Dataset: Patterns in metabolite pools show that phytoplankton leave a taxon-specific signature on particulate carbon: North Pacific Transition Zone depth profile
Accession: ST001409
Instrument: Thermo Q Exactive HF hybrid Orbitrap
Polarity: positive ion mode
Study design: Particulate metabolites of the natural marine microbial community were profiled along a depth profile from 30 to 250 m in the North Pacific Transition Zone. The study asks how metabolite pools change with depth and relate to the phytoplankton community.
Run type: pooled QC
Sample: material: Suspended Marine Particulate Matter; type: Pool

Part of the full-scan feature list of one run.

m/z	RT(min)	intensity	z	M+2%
130.098	15.55	4.2e4	-	-
193.108	15.55	2.9e4	-	-
324.846	15.57	7.5e4	-	-
468.904	15.57	6.2e4	-	-
343.991	15.57	4.3e4	-	-
227.480	15.57	3.1e4	-	-
401.247	15.57	3.0e4	-	-
137.056	15.60	3.3e4	-	-
208.039	15.60	3.2e4	-	-
244.975	15.61	3.4e4	-	-
236.051	15.61	3.0e4	-	-
243.978	15.61	3.0e4	-	-
117.102	15.61	2.8e4	-	-
165.008	15.63	4.6e4	-	-
521.897	15.63	4.2e4	-	-
161.096	15.63	3.0e4	-	-
189.160	15.64	1.0e5	-	-
444.867	15.64	9.3e4	-	-
322.847	15.64	5.9e4	-	-
153.102	15.64	3.2e4	-	-
141.006	15.64	3.1e4	-	-
232.119	15.64	3.0e4	-	-
210.087	15.66	3.9e4	-	-
353.207	15.66	3.0e4	-	-
152.036	15.67	1.4e5	-	-
105.954	15.71	1.2e5	-	-
63.058	15.71	3.6e4	-	-
133.097	15.71	3.3e4	-	-
98.060	15.71	2.9e4	-	-
186.160	15.72	6.9e4	-	-
84.012	15.74	1.1e5	-	-
181.051	15.74	5.1e4	-	-
175.098	15.74	2.8e4	-	-
147.076	15.75	3.0e4	-	-
74.072	15.77	5.3e4	-	-
469.905	15.77	3.3e4	-	-
195.025	15.78	7.4e4	-	-
100.087	15.78	4.3e4	-	-
124.112	15.78	2.8e4	-	-
365.207	15.80	5.1e4	-	-
183.035	15.80	3.1e4	-	-
139.050	15.80	3.0e4	-	-
473.964	15.81	7.9e4	-	-
278.211	15.81	4.3e4	-	-
313.176	15.81	3.8e4	-	-
202.040	15.81	3.3e4	-	-
190.108	15.81	3.1e4	-	-
231.134	15.83	5.4e4	-	-
135.066	15.83	3.6e4	-	-
223.096	15.83	3.4e4	-	-
470.902	15.83	3.2e4	-	-
128.118	15.83	3.1e4	-	-
99.041	15.83	2.9e4	-	-
140.025	15.84	4.7e4	-	-
180.054	15.84	3.2e4	-	-
108.081	15.84	2.8e4	-	-
134.071	15.86	3.2e4	-	-
155.107	15.86	2.9e4	-	-
189.113	15.87	3.5e4	-	-
256.263	15.87	3.0e4	-	-
130.123	15.87	3.0e4	-	-
356.938	15.89	3.3e4	-	-
170.118	15.90	4.7e4	-	-
403.940	15.90	3.2e4	-	-
162.103	15.90	2.9e4	-	-
91.095	15.90	2.8e4	-	-
123.112	15.90	2.8e4	-	-
341.994	15.92	6.4e4	-	-
474.965	15.92	4.6e4	-	-
138.091	15.92	3.8e4	-	-
227.475	15.92	3.6e4	-	-
450.948	15.92	3.4e4	-	-
134.118	15.92	3.1e4	-	-
90.055	15.92	3.0e4	-	-
213.094	15.93	4.2e4	-	-
187.127	15.93	3.5e4	-	-
107.049	15.93	2.9e4	-	-
105.034	15.95	3.1e4	-	-
397.912	15.96	3.8e4	-	-
140.118	15.96	3.2e4	-	-
222.149	15.96	2.9e4	-	-
113.060	15.98	2.9e4	-	-
88.051	15.99	2.9e4	-	-
76.076	16.01	3.1e4	-	-
207.018	16.02	3.6e4	-	-
342.995	16.06	3.7e4	-	-
399.911	16.06	3.5e4	-	-
343.991	16.06	3.0e4	-	-
279.889	16.09	3.1e4	-	-
165.102	16.09	3.0e4	-	-
115.060	16.10	4.7e4	-	-
475.962	16.10	4.5e4	-	-
232.119	16.10	3.0e4	-	-
171.102	16.10	2.8e4	-	-
74.531	16.12	3.8e4	-	-
141.014	16.12	3.3e4	-	-
578.907	16.12	3.0e4	-	-
166.082	16.15	4.5e4	-	-
113.091	16.15	3.9e4	-	-
144.113	16.15	3.3e4	-	-
126.077	16.16	3.6e4	-	-
95.049	16.18	3.3e4	-	-
123.394	16.18	2.8e4	-	-
208.039	16.19	4.2e4	-	-
223.116	16.19	2.9e4	-	-
228.196	16.21	5.8e4	-	-
184.057	16.21	2.9e4	-	-
143.067	16.24	7.7e4	-	-
190.050	16.24	3.0e4	-	-
157.097	16.28	3.4e4	-	-
277.199	16.30	4.4e4	-	-
153.102	16.30	3.1e4	-	-
178.986	16.30	3.1e4	-	-
193.002	16.30	3.1e4	-	-
222.149	16.30	2.8e4	-	-
115.050	16.31	2.9e4	-	-
115.060	16.33	4.1e4	-	-
227.474	16.33	3.2e4	-	-
209.070	16.33	3.0e4	-	-
282.970	16.34	5.8e4	-	-
115.123	16.34	4.4e4	-	-
144.102	16.34	3.2e4	-	-
167.123	16.36	6.3e4	-	-
256.263	16.37	3.1e4	-	-
115.060	16.39	4.4e4	-	-
279.168	16.40	3.6e4	-	-
142.098	16.40	3.0e4	-	-
116.082	16.42	4.8e4	-	-
63.058	16.46	3.3e4	-	-
123.394	16.46	3.1e4	-	-
150.051	16.46	2.9e4	-	-
342.995	16.46	2.8e4	-	-
122.689	16.49	3.5e4	-	-
164.611	16.49	3.4e4	-	-
183.160	16.51	3.2e4	-	-
161.096	16.54	2.9e4	-	-
129.077	16.56	2.9e4	-	-
160.012	16.56	2.8e4	-	-
95.049	16.57	3.5e4	-	-
213.094	16.57	3.3e4	-	-
115.060	16.59	5.0e4	-	-
227.478	16.59	3.5e4	-	-
143.030	16.60	2.9e4	-	-
227.475	16.62	3.3e4	-	-
188.128	16.63	3.0e4	-	-
180.054	16.66	4.2e4	-	-
163.525	16.68	3.6e4	-	-
415.981	16.68	3.2e4	-	-
399.911	16.68	3.1e4	-	-
157.097	16.68	3.0e4	-	-
184.057	16.68	2.9e4	-	-
269.035	16.69	3.5e4	-	-
126.076	16.71	3.3e4	-	-
126.035	16.72	4.5e4	-	-
153.091	16.74	2.9e4	-	-
256.263	16.77	2.9e4	-	-
183.035	16.78	3.8e4	-	-
91.055	16.81	4.9e4	-	-
142.048	16.83	4.0e4	-	-
95.047	16.84	4.8e4	-	-
88.051	16.84	3.0e4	-	-
648.885	16.84	2.8e4	-	-
249.185	16.86	4.2e4	-	-
213.094	16.88	3.4e4	-	-
280.002	16.88	3.0e4	-	-
95.049	16.91	3.1e4	-	-
168.595	16.94	1.0e5	-	-
150.112	16.94	2.9e4	-	-
105.043	16.98	6.6e4	-	-
208.039	16.98	3.5e4	-	-
96.064	17.00	7.2e4	-	-
169.097	17.00	3.9e4	-	-
227.474	17.00	3.4e4	-	-
98.060	17.01	3.1e4	-	-
108.081	17.01	2.8e4	-	-
126.077	17.06	3.2e4	-	-
126.091	17.07	2.9e4	-	-
115.060	17.09	4.4e4	-	-
628.908	17.09	3.3e4	-	-
154.005	17.10	3.4e4	-	-
243.016	17.12	3.1e4	-	-
144.113	17.13	3.3e4	-	-
127.098	17.13	3.1e4	-	-
115.059	17.15	6.6e4	-	-
213.094	17.15	3.1e4	-	-
95.049	17.16	3.4e4	-	-
98.995	17.16	3.2e4	-	-
166.082	17.18	3.7e4	-	-
181.048	17.19	5.0e4	-	-
326.844	17.21	3.4e4	-	-
523.895	17.25	3.3e4	-	-
141.014	17.25	3.0e4	-	-
312.910	17.28	3.4e4	-	-
227.477	17.28	3.3e4	-	-
105.034	17.28	2.9e4	-	-
444.867	17.30	8.1e4	-	-
442.869	17.32	7.0e4	-	-
208.073	17.32	2.9e4	-	-
127.062	17.33	3.1e4	-	-
222.024	17.33	2.8e4	-	-
480.940	17.36	3.3e4	-	-
147.113	17.38	1.8e5	-	-
183.033	17.38	3.8e4	-	-
223.096	17.39	3.3e4	-	-
187.127	17.39	3.0e4	-	-
130.086	17.41	1.2e5	-	-
95.049	17.44	3.2e4	-	-
227.474	17.47	3.5e4	-	-
277.110	17.47	3.4e4	-	-
139.028	17.48	3.6e4	-	-
95.049	17.48	3.5e4	-	-
209.070	17.50	3.1e4	-	-
179.074	17.53	4.7e4	-	-
626.910	17.53	3.9e4	-	-
99.044	17.53	3.8e4	-	-
523.895	17.53	3.7e4	-	-
171.066	17.54	5.7e4	-	-
397.911	17.54	3.5e4	-	-
115.060	17.57	5.5e4	-	-
166.082	17.57	3.6e4	-	-
95.049	17.60	3.5e4	-	-
227.478	17.60	3.4e4	-	-
269.035	17.60	3.2e4	-	-
605.892	17.71	3.2e4	-	-
545.939	17.71	3.0e4	-	-
354.978	17.73	2.8e4	-	-
95.049	17.74	4.1e4	-	-
102.034	17.76	1.4e5	-	-
213.094	17.76	3.4e4	-	-
241.004	17.76	3.3e4	-	-
140.997	17.76	2.9e4	-	-
517.178	17.77	4.0e4	-	-
138.091	17.77	3.2e4	-	-
627.911	17.77	3.0e4	-	-
159.016	17.77	3.0e4	-	-
399.911	17.77	2.9e4	-	-
480.940	17.79	3.5e4	-	-
279.890	17.79	3.2e4	-	-
710.879	17.80	2.8e4	-	-
150.051	17.82	3.3e4	-	-
456.959	17.82	3.2e4	-	-
731.852	17.86	3.2e4	-	-
126.077	17.89	3.3e4	-	-
733.851	17.89	2.9e4	-	-
172.152	17.89	2.8e4	-	-
183.035	17.91	4.3e4	-	-
180.054	17.92	3.6e4	-	-
129.077	17.92	3.4e4	-	-
108.081	17.92	3.2e4	-	-
115.059	17.94	4.9e4	-	-
160.012	17.94	3.4e4	-	-
98.060	17.95	3.8e4	-	-
545.940	17.95	3.1e4	-	-
95.049	17.97	3.9e4	-	-
227.475	17.97	3.6e4	-	-
454.960	17.98	5.7e4	-	-
223.987	18.01	4.5e4	-	-
238.115	18.06	5.6e4	-	-
181.051	18.06	4.5e4	-	-
95.049	18.06	3.7e4	-	-
223.021	18.06	3.2e4	-	-
153.091	18.06	3.0e4	-	-
126.103	18.09	1.7e5	-	-
102.067	18.09	1.6e5	-	-
130.098	18.09	1.5e5	-	-
103.087	18.09	1.4e5	-	-
284.003	18.09	1.3e5	-	-
156.991	18.09	9.7e4	-	-
85.077	18.09	8.7e4	-	-
116.082	18.09	6.4e4	-	-
142.098	18.09	6.1e4	-	-
76.076	18.09	5.7e4	-	-
71.061	18.09	4.8e4	-	-
128.118	18.09	4.8e4	-	-
60.056	18.09	4.5e4	-	-
117.102	18.09	4.3e4	-	-
99.092	18.09	4.3e4	-	-
137.984	18.09	4.3e4	-	-
127.098	18.09	3.7e4	-	-
154.097	18.09	3.6e4	-	-
144.113	18.09	3.4e4	-	-
138.103	18.09	3.3e4	-	-
100.087	18.09	3.1e4	-	-
158.092	18.09	3.0e4	-	-
127.062	18.09	2.8e4	-	-
209.070	18.10	2.9e4	-	-
126.077	18.12	3.5e4	-	-
128.019	18.12	3.0e4	-	-
183.160	18.13	2.9e4	-	-
95.086	18.15	4.2e4	-	-
122.096	18.15	2.9e4	-	-
353.981	18.18	3.5e4	-	-
156.138	18.18	3.0e4	-	-
193.063	18.20	5.3e4	-	-
228.123	18.20	3.1e4	-	-
154.005	18.21	3.0e4	-	-
105.954	18.24	1.2e5	-	-
232.119	18.24	3.8e4	-	-
140.056	18.24	3.2e4	-	-
279.889	18.24	3.2e4	-	-
199.180	18.26	3.9e4	-	-
187.127	18.26	3.4e4	-	-
650.884	18.26	3.2e4	-	-
120.982	18.26	3.0e4	-	-
153.091	18.26	2.9e4	-	-
91.095	18.27	3.0e4	-	-
145.979	18.29	1.0e5	-	-
152.039	18.29	6.4e4	-	-
123.394	18.29	2.9e4	-	-
63.058	18.33	2.9e4	-	-
223.116	18.35	2.9e4	-	-
603.894	18.36	3.8e4	-	-
142.098	18.36	3.3e4	-	-
188.128	18.38	2.8e4	-	-
115.060	18.42	4.3e4	-	-
227.473	18.45	3.2e4	-	-
167.154	18.48	2.9e4	-	-
440.996	18.48	2.8e4	-	-
183.035	18.50	4.1e4	-	-
280.002	18.50	3.6e4	-	-
528.353	18.50	3.1e4	-	-
90.055	18.50	3.0e4	-	-
733.852	18.51	3.0e4	-	-
142.071	18.53	3.4e4	-	-
209.070	18.53	3.0e4	-	-
227.476	18.54	3.4e4	-	-
95.049	18.56	3.8e4	-	-
326.844	18.57	3.9e4	-	-
211.096	18.57	3.1e4	-	-
115.059	18.59	5.9e4	-	-
128.118	18.59	3.2e4	-	-
168.050	18.59	2.9e4	-	-
267.976	18.61	4.2e4	-	-
545.939	18.62	3.5e4	-	-
120.102	18.62	3.2e4	-	-
161.096	18.62	3.1e4	-	-
257.150	18.65	4.7e4	-	-
126.077	18.65	3.1e4	-	-
270.279	18.67	4.1e4	-	-
213.094	18.68	3.5e4	-	-
160.012	18.68	3.3e4	-	-
339.920	18.70	3.7e4	-	-
223.096	18.70	3.0e4	-	-
456.959	18.70	2.9e4	-	-
221.897	18.71	7.4e4	-	-
256.263	18.73	3.2e4	-	-
154.044	18.73	2.9e4	-	-
159.016	18.74	3.3e4	-	-
98.060	18.74	2.8e4	-	-
324.846	18.76	8.2e4	-	-
183.033	18.76	4.4e4	-	-
137.984	18.76	3.1e4	-	-
710.879	18.76	3.0e4	-	-
307.956	18.76	3.0e4	-	-
60.056	18.77	3.2e4	-	-
711.880	18.79	3.4e4	-	-
74.061	18.80	1.7e5	-	-
95.049	18.80	5.1e4	-	-
97.065	18.80	2.8e4	-	-
354.939	18.82	6.2e4	-	-
164.611	18.82	3.4e4	-	-
279.890	18.82	2.9e4	-	-
312.910	18.86	3.7e4	-	-
605.893	18.86	3.3e4	-	-
316.995	18.86	3.2e4	-	-
187.999	18.86	3.1e4	-	-
228.019	18.86	2.9e4	-	-
145.076	18.86	2.9e4	-	-
399.911	18.86	2.8e4	-	-
202.997	18.88	4.5e4	-	-
139.050	18.88	3.4e4	-	-
153.091	18.88	3.4e4	-	-
123.112	18.88	3.1e4	-	-
111.039	18.89	4.0e4	-	-
223.096	18.89	3.0e4	-	-
195.121	18.91	4.2e4	-	-
88.051	18.91	3.3e4	-	-
227.476	18.95	3.3e4	-	-
213.094	18.95	3.0e4	-	-
480.940	18.97	3.4e4	-	-
190.050	18.97	2.8e4	-	-
144.102	19.00	3.0e4	-	-
444.867	19.01	7.1e4	-	-
156.991	19.03	3.1e4	-	-
82.053	19.03	2.9e4	-	-
227.473	19.05	3.3e4	-	-
165.008	19.06	3.0e4	-	-
156.983	19.06	2.8e4	-	-
123.112	19.09	3.5e4	-	-
128.093	19.09	3.4e4	-	-
128.019	19.09	3.1e4	-	-
105.034	19.09	3.0e4	-	-
627.911	19.09	2.9e4	-	-
150.103	19.09	2.8e4	-	-
95.049	19.11	3.9e4	-	-
72.045	19.11	3.4e4	-	-
227.477	19.14	3.1e4	-	-
134.117	19.14	2.9e4	-	-
123.394	19.15	3.6e4	-	-
95.049	19.18	3.5e4	-	-
